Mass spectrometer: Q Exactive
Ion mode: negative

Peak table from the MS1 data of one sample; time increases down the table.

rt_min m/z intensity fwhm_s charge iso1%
7.60 505.105 7.7e4 20 1 12
7.60 128.982 6.1e4 11 - -
7.60 484.095 5.3e4 12 - -
7.60 354.014 4.2e4 17 - -
7.62 259.027 1.9e5 17 - -
7.62 258.031 5.3e4 14 - -
7.62 218.036 4.8e5 14 - -
7.62 398.059 4.3e5 24 1 15
7.62 297.047 3.9e5 14 1 12
7.62 319.048 3.5e5 15 - -
7.62 83.014 3.3e5 81 - -
7.62 106.023 2.9e5 17 - -
7.62 304.037 2.0e5 16 - -
7.62 352.053 1.8e5 20 - -
7.62 279.036 1.3e5 15 - -
7.62 145.020 9.5e4 12 - -
7.62 152.036 8.0e4 69 - -
7.62 261.076 7.8e4 16 - -
7.62 105.023 7.6e4 9 - -
7.62 206.041 6.9e4 14 - -
7.62 101.061 5.8e4 24 - -
7.62 183.030 5.7e4 18 - -
7.62 502.105 5.7e4 8 - -
7.62 129.092 5.4e4 24 - -
7.62 105.048 5.4e4 11 - -
7.62 142.051 4.9e4 42 - -
7.62 131.016 4.7e4 15 - -
7.62 438.051 4.2e4 24 - -
7.62 146.025 4.1e4 6 - -
7.65 253.003 6.8e4 10 - -
7.65 244.986 5.2e4 6 - -
7.65 118.999 5.2e4 11 - -
7.65 208.994 4.3e4 6 - -
7.65 466.102 4.2e4 15 - -
7.65 206.108 4.1e4 6 - -
7.67 416.069 1.3e5 26 - -
7.67 87.020 4.0e5 15 - -
7.67 191.012 8.9e4 24 - -
7.67 145.009 8.7e4 6 - -
7.67 420.041 7.3e4 18 - -
7.67 233.048 6.4e4 11 - -
7.67 217.047 6.0e4 15 - -
7.67 104.991 5.1e4 12 - -
7.67 149.034 5.1e4 26 - -
7.67 295.068 4.9e4 18 - -
7.67 278.041 4.2e4 12 - -
7.69 420.059 2.2e5 17 - -
7.70 135.945 1.2e5 49 - -
7.70 205.952 4.4e4 14 - -
7.72 144.007 4.8e5 38 - -
7.72 394.045 1.6e5 29 - -
7.72 248.046 9.3e4 19 - -
7.72 228.013 8.8e4 20 - -
7.72 360.039 8.4e4 21 - -
7.72 304.049 6.6e4 20 - -
7.72 152.981 5.2e4 33 - -
7.74 405.049 6.1e5 42 - -
7.75 275.041 1.7e5 23 - -
7.75 358.040 6.0e4 21 - -
7.75 404.065 4.8e4 24 - -
7.77 407.048 1.7e5 24 - -
7.77 134.046 1.3e5 30 - -
7.77 245.044 6.0e4 15 - -
7.80 424.054 4.8e5 18 1 45
7.80 405.061 1.4e5 23 - -
7.80 438.070 1.2e5 21 1 36
7.80 253.093 9.4e4 14 - -
7.80 423.042 4.4e4 14 - -
7.80 170.997 4.2e4 8 - -
7.82 422.076 2.4e5 27 - -
7.82 441.090 1.4e5 44 - -
7.82 171.042 4.0e5 15 - -
7.82 145.020 8.4e4 11 - -
7.82 141.031 6.6e4 15 - -
7.82 332.063 5.9e4 12 - -
7.82 137.941 5.7e4 17 - -
7.82 153.031 4.7e4 8 - -
7.82 123.902 4.5e4 23 - -
7.82 157.026 4.1e4 9 - -
7.85 272.089 1.2e5 15 - -
7.85 128.983 1.2e5 11 - -
7.85 100.041 5.7e4 23 - -
7.85 151.997 4.5e4 11 - -
7.85 101.036 4.1e4 8 - -
7.87 403.062 8.9e4 23 - -
7.87 100.986 6.6e4 44 - -
7.87 145.060 6.0e4 30 - -
7.87 127.040 5.6e4 41 - -
7.87 390.982 5.2e4 21 - -
7.87 208.047 4.7e4 14 - -
7.87 191.089 4.1e4 14 - -
7.90 468.105 3.5e5 13 - -
7.90 439.090 2.4e5 37 - -
7.90 376.101 1.7e5 17 - -
7.90 376.034 8.0e4 30 - -
7.90 276.073 6.5e4 18 - -
7.90 103.999 6.1e4 27 - -
7.90 164.057 5.1e4 21 - -
7.92 305.016 5.2e4 24 - -
7.92 191.039 2.1e5 37 - -
7.92 382.064 1.9e5 26 - -
7.92 308.063 9.6e4 15 - -
7.92 191.030 9.1e4 6 - -
7.92 81.046 7.1e4 23 - -
7.92 341.013 6.0e4 14 - -
7.92 171.067 5.7e4 9 - -
7.92 336.058 5.6e4 19 - -
7.92 118.023 4.6e4 11 - -
7.92 409.064 4.4e4 11 - -
7.92 636.087 4.3e4 3 - -
7.95 128.983 3.6e5 6 - -
7.95 158.994 1.7e5 48 - -
7.95 86.025 1.2e5 33 - -
7.95 352.056 8.4e4 5 - -
7.97 371.048 2.8e5 15 - -
7.97 408.048 1.6e5 49 - -
7.97 424.064 1.4e5 16 - -
7.97 389.056 1.2e5 15 - -
7.97 331.050 9.4e4 29 - -
7.97 480.117 5.7e4 15 - -
7.97 148.034 3.5e5 49 1 16
7.97 388.034 2.6e5 12 1 17
7.97 419.069 2.5e5 24 1 16
7.97 405.030 1.4e5 16 1 29
7.97 397.044 1.2e5 16 - -
7.97 372.972 1.2e5 15 - -
7.97 351.022 9.8e4 16 - -
7.97 131.035 9.6e4 50 - -
7.97 410.047 9.6e4 12 - -
7.97 191.012 8.6e4 11 - -
7.97 229.036 7.6e4 23 - -
7.97 422.004 6.1e4 13 - -
7.97 396.045 5.9e4 16 - -
7.97 428.058 5.8e4 8 - -
7.97 400.074 5.2e4 11 - -
7.97 354.041 5.1e4 4 - -
7.97 320.035 5.0e4 6 - -
7.97 235.046 5.0e4 15 - -
7.97 523.075 4.8e4 20 - -
7.97 157.051 4.0e4 21 - -
8.00 218.031 4.0e5 40 - -
8.00 172.999 2.8e5 13 - -
8.00 96.009 8.6e4 48 - -
8.00 86.001 8.1e4 7 - -
8.00 223.046 5.3e4 6 - -
8.00 377.074 4.3e4 15 - -
8.00 232.047 4.3e4 7 - -
8.00 231.052 4.2e4 10 - -
8.02 386.035 1.7e5 15 - -
8.02 387.019 1.4e5 15 1 36
8.02 84.009 1.1e5 39 - -
8.02 162.013 1.0e5 13 - -
8.02 565.008 7.0e4 10 - -
8.02 423.006 6.7e4 9 - -
8.02 354.961 5.8e4 10 - -
8.02 301.020 4.4e4 4 - -
8.02 344.043 4.1e4 15 - -
8.05 172.947 5.0e5 6 - -
8.05 361.023 3.4e5 12 - -
8.05 390.049 3.3e5 15 - -
8.05 390.037 2.4e5 16 - -
8.05 392.037 1.8e5 10 1 21
8.05 406.994 1.6e5 13 - -
8.05 360.027 1.6e5 6 - -
8.05 399.043 1.3e5 15 - -
8.05 100.988 1.3e5 16 - -
8.05 387.038 1.2e5 14 - -
8.05 402.062 1.2e5 40 - -
8.05 443.067 1.2e5 21 - -
8.05 425.004 1.0e5 12 - -
8.05 402.109 8.0e4 6 - -
8.05 495.081 6.6e4 12 - -
8.05 172.002 6.4e4 9 - -
8.05 281.016 6.3e4 6 - -
8.05 292.068 6.1e4 6 - -
8.05 326.022 6.1e4 9 - -
8.05 484.970 6.1e4 4 - -
8.05 261.942 5.5e4 12 - -
8.05 293.998 5.2e4 6 - -
8.05 290.041 5.0e4 4 - -
8.05 410.060 4.9e4 6 - -
8.05 433.045 4.9e4 6 - -
8.05 377.018 4.8e4 4 - -
8.05 407.028 4.7e4 16 - -
8.05 582.035 4.3e4 9 - -
8.05 288.026 4.2e4 6 - -
8.07 112.988 4.1e5 7 - -
8.07 204.016 3.2e5 16 - -
8.07 808.125 2.8e5 16 - -
8.07 403.557 2.5e5 15 1 26
8.07 88.988 2.4e5 21 - -
8.07 164.039 2.2e5 12 - -
8.07 350.073 2.0e5 16 - -
8.07 354.016 1.9e5 7 - -
8.07 327.017 1.8e5 8 - -
8.07 158.010 1.7e5 15 - -
8.07 217.017 1.4e5 18 - -
8.07 188.020 1.4e5 16 - -
8.07 378.037 1.1e5 4 - -
8.07 384.982 1.0e5 10 1 10
8.07 131.018 9.7e4 27 - -
8.07 423.041 8.1e4 25 - -
8.07 313.005 6.8e4 12 - -
8.07 451.000 6.6e4 12 - -
8.07 266.999 6.3e4 9 - -
8.07 191.090 6.2e4 7 - -
8.07 247.094 5.2e4 3 - -
8.07 411.060 4.8e4 6 - -
8.07 372.079 4.8e4 6 - -
8.07 254.698 4.8e4 6 - -
8.07 331.068 4.1e4 7 - -
8.07 397.027 4.0e4 4 - -
8.09 378.049 5.1e5 10 - -
8.09 287.022 4.5e5 11 - -
8.09 362.054 2.1e5 9 - -
8.09 372.027 2.1e5 11 - -
8.09 409.081 1.6e5 12 - -
8.09 333.028 1.3e5 7 - -
8.09 374.026 1.3e5 11 - -
8.09 351.075 1.0e5 15 - -
8.09 384.098 8.7e4 12 - -
8.09 434.084 6.0e4 7 - -
8.09 346.059 5.2e4 9 - -
8.09 354.069 4.8e4 9 - -
8.09 543.012 4.6e4 13 - -
8.10 362.042 6.0e5 9 - -
8.10 351.039 5.9e5 9 1 12
8.10 277.038 5.7e5 6 - -
8.10 380.065 5.5e5 6 1 12
8.10 399.938 5.0e5 12 1 14
8.10 287.053 4.5e5 12 - -
8.10 380.053 4.3e5 7 - -
8.10 379.033 3.6e5 6 - -
8.10 289.038 3.4e5 12 - -
8.10 395.065 3.4e5 18 1 6
8.10 373.063 3.0e5 12 - -
8.10 207.015 3.0e5 18 - -
8.10 378.999 3.0e5 8 1 13
8.10 205.000 2.9e5 15 - -
8.10 427.055 2.7e5 21 - -
8.10 164.981 2.5e5 16 - -
8.10 349.059 2.4e5 31 - -
8.10 162.041 2.3e5 51 - -
8.10 170.053 2.3e5 12 - -
8.10 72.993 2.3e5 10 - -
8.10 426.071 2.1e5 4 - -
8.10 156.002 1.9e5 13 - -
8.10 73.029 1.8e5 16 - -
8.10 250.987 1.7e5 13 - -
8.10 147.019 1.6e5 45 - -
8.10 343.032 1.5e5 15 - -
8.10 379.069 1.5e5 9 - -
8.10 179.020 1.5e5 24 - -
8.10 372.039 1.4e5 12 - -
8.10 286.026 1.3e5 7 - -
8.10 288.976 1.3e5 5 - -
8.10 350.043 1.3e5 13 - -
8.10 276.042 1.2e5 6 - -
8.10 388.983 1.2e5 9 - -
8.10 118.999 1.2e5 16 - -
8.10 339.058 1.2e5 3 - -
8.10 325.019 1.1e5 15 - -
8.10 116.035 1.1e5 7 - -
8.10 321.028 1.1e5 9 - -
8.10 185.112 1.1e5 33 - -
8.10 288.042 1.0e5 12 - -
8.10 120.070 1.0e5 7 - -
8.10 302.052 9.4e4 6 - -
8.10 365.054 9.2e4 12 - -
8.10 228.999 8.4e4 4 - -
8.10 80.965 8.3e4 35 - -
8.10 361.058 8.3e4 9 - -
8.10 391.053 8.2e4 9 - -
8.10 478.102 8.2e4 4 - -
8.10 349.023 7.6e4 10 - -
8.10 408.083 6.5e4 6 - -
8.10 347.043 6.2e4 10 - -
8.10 368.074 6.0e4 7 - -
8.10 574.959 5.9e4 10 - -
8.10 324.048 5.8e4 7 - -
8.10 441.016 5.8e4 4 - -
8.10 442.092 5.5e4 4 - -
8.10 263.041 5.5e4 4 - -
8.10 432.084 5.4e4 13 - -
8.10 112.040 5.3e4 10 - -
8.10 332.032 4.9e4 10 - -
8.10 359.043 4.9e4 7 - -
8.10 348.064 4.2e4 4 - -
8.10 356.046 4.2e4 6 - -
8.12 301.038 4.7e4 10 - -
8.12 133.015 3.4e5 15 - -
8.12 163.080 1.7e5 7 - -
8.12 76.970 1.7e5 43 - -
8.12 160.026 1.6e5 18 - -
8.12 325.042 1.2e5 9 - -
8.12 224.941 1.2e5 5 - -
8.12 366.040 8.0e4 6 - -
8.12 230.987 7.5e4 9 - -
8.12 278.088 5.6e4 7 - -
8.12 374.998 5.5e4 4 - -
8.12 415.020 4.9e4 6 - -
8.14 270.946 2.5e5 7 - -
8.15 323.044 4.8e5 12 - -
8.15 359.024 2.7e5 9 - -
8.15 573.956 2.0e5 13 - -
8.15 405.085 2.0e5 48 - -
8.15 366.074 1.3e5 9 - -
8.15 291.053 8.9e4 9 - -
8.15 288.056 6.8e4 3 - -
8.15 374.067 5.2e4 7 - -
8.15 555.023 4.3e4 7 - -
8.17 315.034 9.1e4 9 - -
8.17 352.058 5.2e5 6 - -
8.17 263.058 4.3e5 9 - -
8.17 173.072 4.2e5 6 - -
8.17 351.004 3.6e5 8 - -
8.17 367.070 3.2e5 12 - -
8.17 337.059 3.1e5 7 1 20
8.17 272.944 2.7e5 7 - -
8.17 239.004 2.4e5 4 - -
8.17 377.035 1.8e5 7 - -
8.17 170.994 1.6e5 21 - -
8.17 325.059 1.6e5 4 - -
8.17 248.046 1.5e5 6 - -
8.17 86.001 1.2e5 12 - -
8.17 336.063 1.2e5 4 - -
8.17 329.063 1.2e5 4 - -
8.17 357.031 1.1e5 6 - -
8.17 456.975 1.1e5 10 - -
8.17 294.084 1.1e5 4 - -
8.17 333.063 1.1e5 9 - -
8.17 404.089 1.0e5 4 - -
8.17 238.979 1.0e5 12 - -
8.17 226.939 9.7e4 4 - -
8.17 293.033 9.1e4 3 - -
8.17 404.559 8.5e4 3 - -
8.17 345.011 8.2e4 3 - -
8.17 392.047 8.2e4 4 - -
8.17 278.923 7.7e4 4 - -
8.17 319.038 7.6e4 9 - -
8.17 247.027 6.2e4 4 - -
8.17 348.039 6.1e4 10 - -
8.17 233.155 5.9e4 4 - -
8.17 363.075 5.8e4 4 - -
8.17 507.009 5.7e4 6 - -
8.17 441.051 4.8e4 3 - -
8.17 370.064 4.3e4 19 - -
8.19 338.079 1.3e5 6 - -
8.19 428.981 1.0e5 7 - -
8.20 83.014 4.0e5 21 - -
8.20 331.029 3.0e5 9 - -
8.20 309.072 7.7e4 6 - -
8.20 238.008 7.3e4 3 - -
8.20 227.203 7.1e4 4 - -
8.20 256.237 6.9e4 7 - -
8.22 497.025 4.0e4 7 - -
8.22 349.040 4.8e5 16 - -
8.22 374.114 1.5e5 7 - -
8.22 323.027 1.4e5 7 - -
8.22 418.996 1.0e5 9 - -
8.22 261.943 9.3e4 3 - -
8.22 365.085 9.0e4 7 - -
8.22 408.084 8.3e4 4 - -
8.24 469.030 3.3e5 12 - -
8.24 308.068 2.9e5 14 - -
8.24 226.013 2.5e5 6 - -
8.24 310.068 2.2e5 7 - -
8.26 361.959 1.1e5 10 - -
8.26 457.070 4.1e4 6 - -
8.27 157.012 3.7e5 6 - -
8.27 326.074 1.8e5 4 - -
8.27 395.045 1.7e5 10 - -
8.27 460.048 1.6e5 7 - -
8.27 332.993 1.5e5 9 - -
8.27 305.052 1.2e5 3 - -
8.29 465.068 5.6e4 13 - -
8.29 293.036 4.4e4 7 - -
8.29 309.024 2.4e5 12 - -
8.29 392.065 2.1e5 10 - -
8.29 439.036 2.0e5 4 - -
8.31 391.001 5.5e5 14 - -
8.31 323.009 3.6e5 9 - -
8.31 278.042 2.5e5 13 - -
8.31 278.046 1.9e5 13 - -
8.31 487.041 1.7e5 12 - -
8.31 541.063 9.1e4 7 - -
8.31 342.022 8.5e4 12 - -
8.31 470.033 6.2e4 9 - -
8.31 388.083 5.3e4 9 - -
8.31 403.064 4.9e4 9 - -
8.32 346.119 2.9e5 13 - -
8.34 280.050 1.9e5 9 - -
8.34 437.074 8.3e4 13 - -
8.34 363.075 5.4e4 7 - -
8.34 505.051 5.0e4 12 - -
8.34 321.064 3.5e5 6 - -
8.34 135.992 3.4e5 6 - -
8.34 423.076 2.6e5 6 - -
8.34 297.047 2.5e5 9 - -
8.34 409.080 2.3e5 6 - -
